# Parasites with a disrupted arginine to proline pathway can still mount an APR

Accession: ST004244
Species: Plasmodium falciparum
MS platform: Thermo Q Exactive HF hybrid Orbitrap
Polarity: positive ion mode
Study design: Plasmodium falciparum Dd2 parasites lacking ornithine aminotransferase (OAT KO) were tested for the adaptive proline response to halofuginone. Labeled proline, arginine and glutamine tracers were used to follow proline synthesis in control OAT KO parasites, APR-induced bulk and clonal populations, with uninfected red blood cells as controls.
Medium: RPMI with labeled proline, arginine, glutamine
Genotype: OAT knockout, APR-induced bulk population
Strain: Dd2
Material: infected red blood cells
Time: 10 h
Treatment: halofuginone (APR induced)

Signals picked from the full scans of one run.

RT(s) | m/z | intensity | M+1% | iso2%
22 | 214.090 | 4.1e5 | 11 | -
26 | 214.089 | 5.9e5 | 12 | 4
29 | 103.131 | 2.4e6 | - | -
29 | 118.065 | 1.9e6 | 9 | -
29 | 198.185 | 3.9e6 | - | -
29 | 145.170 | 3.8e6 | 8 | -
29 | 196.170 | 3.3e6 | 13 | 1
29 | 141.000 | 2.5e6 | 5 | 5
29 | 118.123 | 2.2e6 | - | -
29 | 231.116 | 2.0e6 | - | -
29 | 77.038 | 7.4e5 | - | -
29 | 212.074 | 6.4e5 | 11 | 25
30 | 195.088 | 1.1e6 | - | -
30 | 279.093 | 8.5e5 | - | -
30 | 116.107 | 6.3e5 | - | -
30 | 100.076 | 3.0e6 | 6 | -
30 | 118.065 | 1.4e6 | - | -
31 | 171.185 | 2.2e6 | - | -
31 | 169.170 | 1.2e6 | 13 | -
31 | 195.088 | 9.0e5 | - | -
31 | 146.154 | 6.9e5 | - | -
32 | 118.123 | 2.0e6 | - | -
32 | 100.112 | 3.0e6 | - | -
32 | 173.201 | 2.1e6 | 12 | -
33 | 118.123 | 2.1e6 | - | -
33 | 216.085 | 1.3e6 | - | -
33 | 198.185 | 3.4e6 | - | -
33 | 171.185 | 3.3e6 | - | -
33 | 103.131 | 3.1e6 | - | -
33 | 196.170 | 2.8e6 | - | -
33 | 75.100 | 2.2e6 | - | -
34 | 145.170 | 3.0e6 | - | -
34 | 118.123 | 2.2e6 | 7 | -
34 | 169.170 | 1.6e6 | - | -
34 | 146.154 | 8.0e5 | - | -
34 | 116.107 | 5.6e5 | - | -
34 | 130.159 | 4.5e5 | 10 | -
34 | 103.131 | 2.8e6 | - | -
36 | 146.154 | 8.2e5 | - | -
36 | 169.170 | 1.2e6 | - | -
36 | 118.065 | 4.3e5 | - | -
36 | 146.154 | 7.0e5 | - | -
36 | 198.185 | 3.3e6 | - | -
37 | 196.170 | 2.5e6 | - | -
38 | 171.185 | 3.7e6 | - | -
38 | 195.088 | 1.2e6 | - | -
38 | 75.100 | 2.0e6 | - | -
38 | 186.222 | 1.7e6 | - | -
39 | 103.131 | 2.7e6 | - | -
39 | 158.027 | 9.1e5 | - | -
39 | 128.143 | 3.8e6 | - | -
39 | 171.185 | 2.9e6 | - | -
39 | 173.201 | 1.7e6 | - | -
40 | 118.123 | 1.7e6 | - | -
40 | 195.088 | 1.0e6 | - | -
40 | 198.185 | 3.2e6 | - | -
40 | 196.170 | 2.6e6 | - | -
40 | 100.076 | 2.7e6 | - | -
41 | 100.112 | 2.5e6 | - | -
41 | 118.123 | 1.8e6 | - | -
41 | 195.088 | 1.1e6 | - | -
41 | 202.236 | 1.0e6 | - | -
41 | 116.107 | 5.4e5 | 11 | -
41 | 128.143 | 3.5e6 | - | -
41 | 145.170 | 2.2e6 | - | -
41 | 146.154 | 6.2e5 | - | -
42 | 75.100 | 1.7e6 | - | -
42 | 118.065 | 4.2e5 | - | -
43 | 173.201 | 1.3e6 | - | -
43 | 75.100 | 1.8e6 | - | -
44 | 198.185 | 3.4e6 | - | -
44 | 173.201 | 1.3e6 | - | -
44 | 145.170 | 2.1e6 | - | -
44 | 169.170 | 7.9e5 | - | -
45 | 128.143 | 2.7e6 | - | -
45 | 118.123 | 1.5e6 | - | -
46 | 158.027 | 9.9e5 | - | -
46 | 216.085 | 6.0e5 | - | -
47 | 116.107 | 4.8e5 | - | -
48 | 169.170 | 8.2e5 | - | -
48 | 171.186 | 2.4e6 | - | -
48 | 118.123 | 1.4e6 | - | -
49 | 128.144 | 2.7e6 | - | -
49 | 173.201 | 1.2e6 | - | -
49 | 202.236 | 8.6e5 | - | -
49 | 169.170 | 8.1e5 | - | -
49 | 158.027 | 7.2e5 | - | -
50 | 100.112 | 1.9e6 | - | -
50 | 145.170 | 1.8e6 | - | -
51 | 100.076 | 2.5e6 | - | -
51 | 195.088 | 1.3e6 | - | -
51 | 173.201 | 9.6e5 | - | -
51 | 118.065 | 4.4e5 | - | -
52 | 125.091 | 5.8e5 | - | -
52 | 146.154 | 5.1e5 | - | -
52 | 158.027 | 8.9e5 | - | -
53 | 202.236 | 7.3e5 | - | -
53 | 171.185 | 2.2e6 | - | -
53 | 118.123 | 1.2e6 | - | -
53 | 173.201 | 9.4e5 | - | -
54 | 128.143 | 2.2e6 | - | -
54 | 100.076 | 2.6e6 | - | -
54 | 103.131 | 1.7e6 | - | -
54 | 195.088 | 1.4e6 | - | -
55 | 158.027 | 1.1e6 | - | -
55 | 216.085 | 6.7e5 | - | -
56 | 128.143 | 2.0e6 | - | -
56 | 118.123 | 1.1e6 | - | -
56 | 153.077 | 4.3e5 | - | -
57 | 171.186 | 2.0e6 | - | -
57 | 145.170 | 1.4e6 | - | -
57 | 169.170 | 5.6e5 | - | -
57 | 146.154 | 4.4e5 | - | -
57 | 128.143 | 2.0e6 | - | -
57 | 173.201 | 8.4e5 | - | -
58 | 128.143 | 1.9e6 | - | -
58 | 100.112 | 1.4e6 | - | -
58 | 202.236 | 6.0e5 | - | -
59 | 173.201 | 7.9e5 | - | -
59 | 100.112 | 1.5e6 | - | -
59 | 145.170 | 1.3e6 | - | -
59 | 75.100 | 9.3e5 | - | -
61 | 100.076 | 2.5e6 | - | -
61 | 118.123 | 8.5e5 | - | -
62 | 158.027 | 1.1e6 | - | -
62 | 216.085 | 6.1e5 | - | -
62 | 145.170 | 1.2e6 | - | -
62 | 75.100 | 9.7e5 | - | -
62 | 202.236 | 6.1e5 | - | -
62 | 198.185 | 3.4e6 | - | -
62 | 128.144 | 1.9e6 | - | -
62 | 118.123 | 8.3e5 | - | -
62 | 173.201 | 7.1e5 | - | -
62 | 169.170 | 4.9e5 | - | -
62 | 146.154 | 4.1e5 | - | -
62 | 153.077 | 4.1e5 | - | -
63 | 118.065 | 4.3e5 | - | -
63 | 145.170 | 1.0e6 | - | -
64 | 198.185 | 3.4e6 | 12 | 1
65 | 125.090 | 9.2e5 | - | -
65 | 158.027 | 7.0e5 | - | -
65 | 169.170 | 4.9e5 | - | -
65 | 100.076 | 2.6e6 | - | -
65 | 198.185 | 3.5e6 | 12 | -
66 | 173.201 | 6.6e5 | - | -
66 | 153.077 | 4.4e5 | - | -
66 | 145.170 | 1.1e6 | - | -
66 | 202.236 | 5.4e5 | - | -
66 | 118.123 | 7.5e5 | - | -
68 | 272.969 | 6.5e5 | - | -
68 | 158.027 | 9.1e5 | - | -
69 | 118.123 | 6.0e5 | - | -
69 | 100.076 | 2.5e6 | - | -
69 | 128.143 | 1.6e6 | - | -
69 | 100.112 | 1.1e6 | - | -
69 | 269.034 | 6.2e5 | 4 | -
69 | 153.077 | 4.7e5 | - | -
69 | 250.987 | 2.2e6 | 2 | -
69 | 125.090 | 1.1e6 | 3 | -
69 | 173.201 | 6.0e5 | - | -
69 | 341.103 | 5.1e5 | - | -
69 | 169.170 | 4.5e5 | - | -
69 | 324.076 | 4.1e5 | 7 | -
70 | 145.170 | 9.4e5 | - | -
71 | 173.201 | 6.2e5 | - | -
71 | 118.065 | 4.4e5 | - | -
72 | 158.027 | 9.6e5 | - | -
72 | 202.236 | 5.1e5 | - | -
72 | 169.170 | 4.3e5 | - | -
72 | 355.063 | 3.2e6 | 22 | 2
72 | 198.185 | 3.5e6 | - | -
72 | 128.143 | 1.7e6 | - | -
72 | 75.100 | 5.9e5 | - | -
73 | 158.027 | 1.0e6 | - | -
74 | 198.185 | 3.4e6 | 14 | -
74 | 196.170 | 2.8e6 | - | -
74 | 153.077 | 4.8e5 | - | -
74 | 145.170 | 8.3e5 | - | -
75 | 153.077 | 5.0e5 | - | -
75 | 128.143 | 1.6e6 | - | -
75 | 173.201 | 5.1e5 | - | -
75 | 202.236 | 4.9e5 | - | -
75 | 118.065 | 4.1e5 | - | -
76 | 198.185 | 3.5e6 | - | -
76 | 171.185 | 1.7e6 | - | -
77 | 201.232 | 3.7e6 | 0 | -
77 | 250.987 | 1.4e6 | - | -
77 | 153.077 | 4.7e5 | - | -
78 | 171.185 | 1.6e6 | - | -
78 | 202.236 | 4.5e5 | - | -
78 | 118.123 | 4.4e5 | - | -
78 | 216.085 | 5.5e5 | - | -
80 | 171.185 | 1.5e6 | - | -
80 | 128.143 | 1.4e6 | - | -
80 | 100.076 | 2.8e6 | - | -
80 | 202.236 | 4.2e5 | - | -
81 | 198.185 | 3.9e6 | - | -
81 | 196.170 | 3.0e6 | - | -
81 | 153.077 | 5.8e5 | - | -
81 | 158.027 | 7.8e5 | - | -
82 | 100.112 | 7.0e5 | - | -
82 | 216.085 | 5.1e5 | - | -
83 | 196.170 | 2.9e6 | - | -
83 | 100.076 | 2.9e6 | - | -
83 | 199.189 | 5.1e5 | 8 | -
84 | 100.076 | 2.9e6 | - | -
84 | 158.027 | 8.2e5 | - | -
84 | 265.003 | 2.2e6 | 3 | -
84 | 153.077 | 5.9e5 | - | -
84 | 173.201 | 4.2e5 | - | -
85 | 118.065 | 4.2e5 | - | -
86 | 118.065 | 4.2e5 | - | -
87 | 128.143 | 1.1e6 | - | -
88 | 100.076 | 2.8e6 | - | -
88 | 196.170 | 2.8e6 | - | -
90 | 250.987 | 1.3e6 | - | -
90 | 199.189 | 5.2e5 | 6 | -
90 | 100.076 | 3.0e6 | - | -
90 | 196.170 | 2.9e6 | - | -
90 | 103.131 | 5.0e5 | - | -
91 | 74.096 | 3.8e6 | 5 | -
91 | 186.222 | 1.1e6 | - | -
91 | 194.154 | 4.1e5 | - | -
92 | 158.027 | 7.8e5 | - | -
92 | 74.096 | 3.4e6 | - | -
92 | 196.170 | 3.3e6 | - | -
92 | 195.088 | 2.2e6 | 9 | 1
92 | 153.077 | 7.0e5 | 7 | -
92 | 100.076 | 3.2e6 | 5 | -
93 | 74.096 | 3.5e6 | - | -
93 | 74.096 | 3.2e6 | - | -
93 | 171.185 | 7.1e5 | - | -
94 | 74.096 | 2.9e6 | - | -
94 | 125.090 | 1.6e6 | - | -
94 | 197.173 | 4.4e5 | - | -
94 | 100.112 | 4.1e5 | - | -
94 | 118.065 | 4.0e5 | - | -
94 | 158.027 | 8.9e5 | - | -
96 | 158.027 | 7.7e5 | - | -
96 | 74.096 | 1.9e6 | - | -
97 | 128.143 | 6.5e5 | - | -
98 | 158.027 | 9.1e5 | - | -
99 | 196.170 | 2.5e6 | - | -
99 | 684.201 | 8.2e5 | 56 | 36
100 | 198.185 | 3.1e6 | - | -
100 | 196.170 | 2.6e6 | - | -
100 | 610.183 | 1.2e6 | 48 | 30
100 | 688.587 | 4.6e5 | 54 | 18
101 | 638.571 | 3.0e6 | 43 | -
101 | 636.555 | 2.9e6 | 41 | -
101 | 634.540 | 2.1e6 | - | -
101 | 339.289 | 2.1e6 | 22 | 3
101 | 660.555 | 1.9e6 | 43 | -
101 | 612.555 | 1.2e6 | 41 | 8
101 | 658.540 | 1.1e6 | 43 | 9
101 | 610.539 | 9.9e5 | - | -
101 | 662.572 | 8.9e5 | 43 | -
101 | 640.588 | 8.4e5 | 48 | 10
101 | 686.570 | 8.3e5 | 45 | -
101 | 663.453 | 8.0e5 | 45 | 12
101 | 536.165 | 7.5e5 | - | -
101 | 341.304 | 5.0e5 | - | -
101 | 684.555 | 4.8e5 | 54 | 40
101 | 367.335 | 8.1e5 | 29 | -
101 | 149.023 | 5.6e5 | - | -
102 | 635.543 | 8.4e5 | - | -
102 | 632.524 | 6.4e5 | 49 | -
102 | 447.346 | 6.2e5 | 31 | -
102 | 337.273 | 4.4e5 | 24 | -
102 | 608.525 | 4.1e5 | 38 | -
103 | 159.065 | 7.6e5 | - | -
104 | 682.361 | 3.9e6 | 42 | 9
104 | 198.185 | 3.1e6 | - | -
104 | 196.170 | 2.5e6 | - | -
104 | 72.702 | 7.4e5 | - | -
104 | 171.138 | 4.9e5 | - | -
104 | 72.703 | 4.6e5 | - | -
104 | 70.810 | 4.3e5 | - | -
104 | 102.128 | 2.4e6 | - | -
104 | 381.299 | 7.8e5 | - | -
104 | 409.183 | 6.4e5 | 21 | 21
104 | 546.400 | 2.0e6 | 33 | -
104 | 436.341 | 5.3e5 | - | -
104 | 441.320 | 5.2e5 | 26 | -
104 | 501.342 | 5.0e5 | 34 | -
104 | 371.315 | 4.4e5 | - | -
105 | 159.065 | 1.5e6 | 8 | -
105 | 363.252 | 5.4e5 | 25 | -
105 | 196.170 | 2.4e6 | - | -
105 | 171.138 | 9.0e5 | - | -
105 | 198.185 | 3.2e6 | - | -
105 | 74.096 | 1.3e6 | - | -
106 | 383.330 | 2.7e6 | 27 | 4
106 | 171.138 | 1.1e6 | 10 | -
106 | 431.351 | 6.4e5 | - | -
106 | 523.324 | 4.2e5 | 32 | -
106 | 526.410 | 4.2e5 | 33 | -
107 | 198.185 | 3.2e6 | - | -
107 | 172.115 | 1.5e6 | - | -
107 | 528.426 | 1.3e6 | 29 | -
107 | 195.088 | 1.2e6 | - | -
107 | 502.410 | 8.9e5 | - | -
107 | 530.441 | 5.6e5 | 34 | -
107 | 153.077 | 4.2e5 | - | -
107 | 279.159 | 6.8e5 | - | -
107 | 251.046 | 5.0e5 | 14 | -
107 | 313.143 | 6.6e5 | 21 | -
107 | 425.304 | 5.9e5 | 34 | -
107 | 329.153 | 5.4e5 | 26 | -
108 | 163.075 | 1.6e6 | 10 | -
108 | 343.153 | 5.6e5 | 23 | -
108 | 116.053 | 4.7e5 | - | -
109 | 531.408 | 2.5e6 | 34 | 5
109 | 512.300 | 1.6e6 | 34 | 6
109 | 546.285 | 1.1e6 | 35 | 6
109 | 683.607 | 5.6e5 | 48 | -
109 | 702.441 | 5.5e5 | - | -
109 | 327.077 | 4.9e5 | 19 | -
109 | 229.143 | 4.6e5 | 14 | -
109 | 713.654 | 4.4e5 | 52 | 16
109 | 478.316 | 4.1e5 | 32 | -
109 | 149.060 | 4.3e5 | - | -
109 | 196.170 | 2.4e6 | - | -
109 | 447.383 | 1.5e6 | 31 | 6
110 | 474.306 | 3.5e6 | 26 | 4
110 | 657.592 | 1.7e6 | 51 | 10
110 | 730.681 | 7.5e5 | 48 | 14
110 | 479.261 | 9.3e5 | - | -
110 | 448.305 | 4.8e5 | - | -
111 | 339.289 | 1.7e6 | 23 | -
111 | 313.273 | 8.4e5 | 19 | -
111 | 610.539 | 5.4e5 | - | -
111 | 250.987 | 1.9e6 | - | -
111 | 270.279 | 5.2e5 | - | -
112 | 223.988 | 1.4e6 | - | -
112 | 638.571 | 1.4e6 | 43 | -
112 | 393.285 | 1.0e6 | - | -
112 | 612.555 | 1.0e6 | 39 | -
112 | 421.317 | 6.2e5 | 26 | -
112 | 640.588 | 5.1e5 | 43 | -
112 | 502.337 | 4.4e5 | - | -
113 | 203.091 | 6.7e5 | 10 | -
113 | 449.148 | 1.3e6 | 18 | -
113 | 522.238 | 7.7e5 | 27 | -
113 | 157.049 | 6.4e5 | - | -
113 | 149.096 | 4.5e5 | - | -
113 | 277.128 | 1.9e6 | 12 | -
113 | 548.270 | 1.8e6 | - | -
113 | 706.327 | 1.6e6 | 34 | 8
113 | 746.676 | 1.5e6 | 49 | 15
113 | 723.600 | 9.5e5 | 50 | 13
113 | 562.285 | 9.2e5 | - | -
113 | 539.210 | 7.7e5 | - | -
113 | 720.343 | 5.2e5 | - | -
113 | 699.602 | 4.8e5 | 51 | -
115 | 630.618 | 2.1e6 | 45 | -
115 | 77.956 | 9.6e5 | - | -
115 | 211.109 | 8.9e5 | - | -
115 | 359.169 | 6.9e5 | 20 | -
115 | 77.957 | 5.9e5 | - | -
115 | 646.612 | 3.3e6 | 46 | -
115 | 376.196 | 1.7e6 | 19 | -
115 | 98.984 | 1.4e6 | - | -
115 | 628.602 | 1.2e6 | 43 | -
115 | 156.138 | 7.2e5 | 12 | -
115 | 620.597 | 6.8e5 | 46 | -
115 | 174.149 | 6.0e5 | - | -
115 | 329.149 | 5.3e5 | 25 | -
115 | 419.181 | 4.8e5 | 23 | -
115 | 650.644 | 4.6e5 | 62 | 15
115 | 78.068 | 4.5e5 | - | -
115 | 622.613 | 4.2e5 | 48 | -
115 | 387.154 | 4.2e5 | 24 | -
116 | 178.086 | 5.5e5 | - | -
116 | 210.112 | 5.0e5 | - | -
116 | 401.341 | 9.3e5 | 38 | -
116 | 119.086 | 8.6e5 | - | -
117 | 390.212 | 7.9e5 | 18 | -
117 | 135.080 | 1.1e6 | - | -
117 | 566.550 | 5.6e5 | 36 | -
117 | 568.566 | 4.4e5 | 42 | -
117 | 120.089 | 6.3e5 | - | -
117 | 375.154 | 6.0e5 | 27 | -
118 | 538.519 | 3.1e6 | 38 | 5
118 | 520.509 | 1.6e6 | 34 | 8
118 | 133.065 | 5.5e5 | - | -
118 | 536.504 | 5.3e5 | 41 | -
118 | 107.085 | 1.4e6 | 10 | -
118 | 163.075 | 7.6e5 | 13 | -
118 | 239.128 | 6.1e5 | - | -
119 | 488.300 | 1.2e6 | 24 | -
119 | 269.128 | 1.2e6 | - | -
119 | 108.058 | 7.2e5 | - | -
119 | 115.066 | 4.0e5 | - | -
119 | 295.117 | 2.0e6 | 20 | -
119 | 397.200 | 1.9e6 | 27 | -
119 | 103.802 | 1.1e6 | - | -
119 | 637.623 | 9.7e5 | 41 | -
119 | 108.059 | 6.2e5 | - | -
119 | 453.167 | 4.6e5 | 27 | -
